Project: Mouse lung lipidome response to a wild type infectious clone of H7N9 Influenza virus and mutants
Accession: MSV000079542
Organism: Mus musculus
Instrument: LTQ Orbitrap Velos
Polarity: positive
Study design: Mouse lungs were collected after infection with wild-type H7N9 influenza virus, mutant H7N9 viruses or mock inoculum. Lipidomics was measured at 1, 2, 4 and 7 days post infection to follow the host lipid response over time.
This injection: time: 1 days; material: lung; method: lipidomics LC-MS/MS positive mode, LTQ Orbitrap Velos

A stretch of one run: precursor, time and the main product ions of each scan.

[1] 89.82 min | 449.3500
| mz | rel. int. |
| ----- | ----- |
| 431.319 | 97 |
| 389.253 | 52 |
| 361.308 | 53 |
| 335.185 | 46 |
| 314.351 | 31 |
| 269.781 | 32 |
| 261.256 | 31 |
| 245.219 | 33 |
| 217.108 | 30 |
| 190.807 | 33 |
| 177.164 | 42 |
| 161.132 | 42 |
| 151.149 | 32 |
| 150.027 | 100 |
| 149.023 | 83 |
| 137.132 | 72 |
| 123.116 | 67 |
| 123.081 | 38 |
| 111.927 | 34 |
| 111.117 | 39 |
| 109.101 | 93 |
| 100.112 | 51 |
| 100.020 | 29 |
| 97.101 | 61 |
| 95.086 | 58 |

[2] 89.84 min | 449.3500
| mz | rel. int. |
| ----- | ----- |
| 433.201 | 27 |
| 432.233 | 16 |
| 431.388 | 81 |
| 403.337 | 5 |
| 392.325 | 4 |
| 391.422 | 10 |
| 389.237 | 30 |
| 387.444 | 3 |
| 375.351 | 5 |
| 361.342 | 8 |
| 350.285 | 4 |
| 335.227 | 4 |
| 319.306 | 3 |
| 309.197 | 25 |
| 308.221 | 35 |
| 307.251 | 10 |
| 295.200 | 4 |
| 291.168 | 100 |
| 290.169 | 94 |
| 289.119 | 36 |
| 288.008 | 5 |
| 151.058 | 5 |
| 149.874 | 4 |
| 149.055 | 5 |
| 143.133 | 20 |
| 142.108 | 57 |
| 141.045 | 68 |
| 100.125 | 10 |

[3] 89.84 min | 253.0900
| mz | rel. int. |
| ----- | ----- |
| 235.167 | 4 |
| 217.158 | 4 |
| 211.031 | 22 |
| 195.100 | 4 |
| 195.036 | 6 |
| 179.068 | 5 |
| 168.984 | 100 |
| 150.973 | 5 |
| 132.963 | 17 |
| 126.937 | 14 |
| 116.968 | 5 |
| 109.101 | 3 |
| 108.927 | 53 |
| 100.112 | 5 |

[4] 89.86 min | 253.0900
| mz | rel. int. |
| ----- | ----- |
| 236.107 | 4 |
| 235.143 | 53 |
| 217.205 | 10 |
| 210.994 | 100 |
| 207.204 | 6 |
| 197.141 | 7 |
| 195.085 | 15 |
| 192.935 | 17 |
| 179.120 | 7 |
| 177.115 | 4 |
| 169.038 | 7 |
| 123.064 | 5 |

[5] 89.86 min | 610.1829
| mz | rel. int. |
| ----- | ----- |
| 418.995 | 14 |
| 415.036 | 7 |
| 400.984 | 26 |
| 355.069 | 99 |
| 344.976 | 16 |
| 326.965 | 4 |
| 311.294 | 4 |
| 299.061 | 44 |
| 285.009 | 100 |
| 283.263 | 25 |
| 281.051 | 32 |
| 268.978 | 5 |
| 266.999 | 17 |
| 255.232 | 5 |
| 239.095 | 26 |
| 225.043 | 8 |
| 221.084 | 53 |
| 167.055 | 9 |
| 149.045 | 43 |
| 100.112 | 6 |

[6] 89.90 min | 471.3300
| mz | rel. int. |
| ----- | ----- |
| 454.372 | 29 |
| 453.327 | 100 |
| 413.295 | 35 |
| 411.189 | 51 |
| 397.226 | 38 |
| 383.200 | 21 |
| 372.237 | 10 |
| 369.312 | 10 |
| 359.291 | 12 |
| 353.153 | 11 |
| 341.133 | 13 |
| 339.120 | 29 |
| 337.143 | 10 |
| 331.277 | 14 |
| 330.215 | 13 |
| 329.262 | 8 |
| 325.203 | 12 |
| 323.186 | 10 |
| 311.139 | 10 |
| 309.332 | 13 |
| 297.122 | 12 |
| 283.177 | 14 |
| 281.108 | 16 |
| 271.245 | 39 |
| 270.186 | 24 |
| 267.197 | 11 |
| 255.148 | 8 |
| 253.124 | 14 |
| 251.075 | 9 |
| 239.242 | 9 |
| 237.139 | 9 |
| 235.112 | 8 |
| 223.089 | 16 |
| 211.134 | 11 |
| 209.160 | 14 |
| 207.127 | 12 |

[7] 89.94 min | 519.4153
| mz | rel. int. |
| ----- | ----- |
| 519.422 | 100 |
| 511.004 | 7 |
| 503.155 | 9 |
| 502.327 | 22 |
| 501.440 | 89 |
| 500.585 | 8 |
| 485.415 | 5 |
| 483.384 | 9 |
| 475.365 | 8 |
| 474.406 | 6 |
| 461.237 | 24 |
| 460.402 | 9 |
| 459.304 | 34 |
| 457.505 | 5 |
| 447.401 | 5 |
| 445.276 | 22 |
| 443.489 | 7 |
| 431.240 | 15 |
| 419.318 | 7 |
| 407.331 | 5 |
| 405.252 | 6 |
| 403.240 | 8 |
| 389.214 | 5 |
| 387.260 | 8 |
| 373.344 | 5 |
| 371.184 | 6 |
| 357.237 | 6 |
| 327.160 | 13 |
| 313.105 | 15 |
| 311.265 | 5 |
| 281.062 | 6 |
| 267.197 | 5 |
| 253.204 | 5 |
| 237.066 | 8 |
| 195.031 | 7 |
| 123.039 | 5 |

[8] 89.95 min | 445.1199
| mz | rel. int. |
| ----- | ----- |
| 442.070 | 5 |
| 433.388 | 5 |
| 385.253 | 7 |
| 371.205 | 12 |
| 359.029 | 100 |
| 357.150 | 4 |
| 341.018 | 72 |
| 329.156 | 7 |
| 324.985 | 12 |
| 313.200 | 7 |
| 313.162 | 31 |
| 255.158 | 5 |
| 255.120 | 18 |
| 253.789 | 4 |
| 253.141 | 15 |
| 239.127 | 10 |
| 237.146 | 15 |
| 237.112 | 6 |
| 225.043 | 11 |
| 223.095 | 6 |
| 206.059 | 4 |
| 197.078 | 9 |
| 195.099 | 14 |
| 183.062 | 15 |
| 181.084 | 20 |
| 167.056 | 8 |
| 149.131 | 5 |
| 149.045 | 47 |
| 149.023 | 8 |
| 139.074 | 8 |
| 137.058 | 12 |
| 123.042 | 15 |
| 100.112 | 15 |
| 100.103 | 4 |
| 92.935 | 5 |
| 92.911 | 5 |

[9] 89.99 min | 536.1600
| mz | rel. int. |
| ----- | ----- |
| 503.107 | 7 |
| 476.870 | 33 |
| 451.862 | 3 |
| 417.857 | 17 |
| 415.037 | 58 |
| 359.029 | 16 |
| 358.844 | 5 |
| 344.976 | 15 |
| 341.018 | 10 |
| 326.965 | 4 |
| 320.920 | 6 |
| 302.908 | 3 |
| 299.062 | 100 |
| 281.051 | 81 |
| 239.094 | 5 |
| 223.063 | 11 |
| 221.084 | 12 |
| 167.055 | 9 |
| 149.045 | 48 |
| 147.066 | 4 |
| 100.112 | 4 |

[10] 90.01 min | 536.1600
| mz | rel. int. |
| ----- | ----- |
| 519.128 | 100 |
| 517.685 | 5 |
| 503.119 | 32 |
| 281.016 | 20 |

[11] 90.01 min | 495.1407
| mz | rel. int. |
| ----- | ----- |
| 439.203 | 27 |
| 383.141 | 41 |
| 327.078 | 26 |
| 259.065 | 100 |
| 217.018 | 4 |

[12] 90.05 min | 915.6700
| mz | rel. int. |
| ----- | ----- |
| 898.798 | 3 |
| 897.915 | 11 |
| 896.913 | 4 |
| 855.712 | 7 |
| 470.256 | 4 |
| 469.312 | 100 |
